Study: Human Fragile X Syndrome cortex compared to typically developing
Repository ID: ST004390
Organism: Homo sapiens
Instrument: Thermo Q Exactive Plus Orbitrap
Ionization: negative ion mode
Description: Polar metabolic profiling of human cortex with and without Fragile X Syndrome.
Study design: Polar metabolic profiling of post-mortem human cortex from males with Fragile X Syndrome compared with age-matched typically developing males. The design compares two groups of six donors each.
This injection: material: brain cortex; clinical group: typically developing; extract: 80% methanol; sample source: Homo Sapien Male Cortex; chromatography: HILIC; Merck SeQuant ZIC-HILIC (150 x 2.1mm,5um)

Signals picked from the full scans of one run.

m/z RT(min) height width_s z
225.089 0.06 1.4e5 3 -
212.094 0.06 1.2e5 6 -
214.073 0.06 1.1e5 6 -
228.089 0.06 9.0e4 3 -
191.093 0.06 8.9e4 6 -
140.046 0.06 7.7e4 6 -
239.105 0.06 6.1e4 4 -
94.040 0.06 5.9e4 6 -
251.105 0.06 5.4e4 4 -
237.089 0.06 5.2e4 4 -
230.104 0.06 5.0e4 4 -
243.100 0.06 4.9e4 3 -
242.105 0.06 4.8e4 3 -
224.094 0.06 4.7e4 3 -
229.084 0.06 4.6e4 3 -
227.105 0.06 4.3e4 3 -
223.073 0.06 4.1e4 4 -
232.084 0.06 3.9e4 3 -
269.116 0.06 3.9e4 3 -
241.084 0.06 3.8e4 4 -
252.100 0.06 3.4e4 4 -
222.078 0.06 3.4e4 4 -
253.085 0.06 3.2e4 4 -
240.089 0.06 3.1e4 4 -
226.073 0.06 3.0e4 4 -
131.035 0.16 5.5e4 6 -
114.055 0.23 1.5e5 13 -
130.050 0.23 3.6e4 12 -
145.051 0.25 3.4e5 7 1
120.056 0.25 2.7e5 7 -
131.035 0.25 2.6e5 6 -
130.040 0.25 2.1e5 7 -
171.067 0.25 2.1e5 6 -
121.051 0.25 2.0e5 6 -
157.051 0.25 1.9e5 6 -
148.051 0.25 1.7e5 7 -
118.040 0.25 1.7e5 7 -
92.024 0.25 1.6e5 7 -
133.051 0.25 1.5e5 6 -
136.051 0.25 1.4e5 6 -
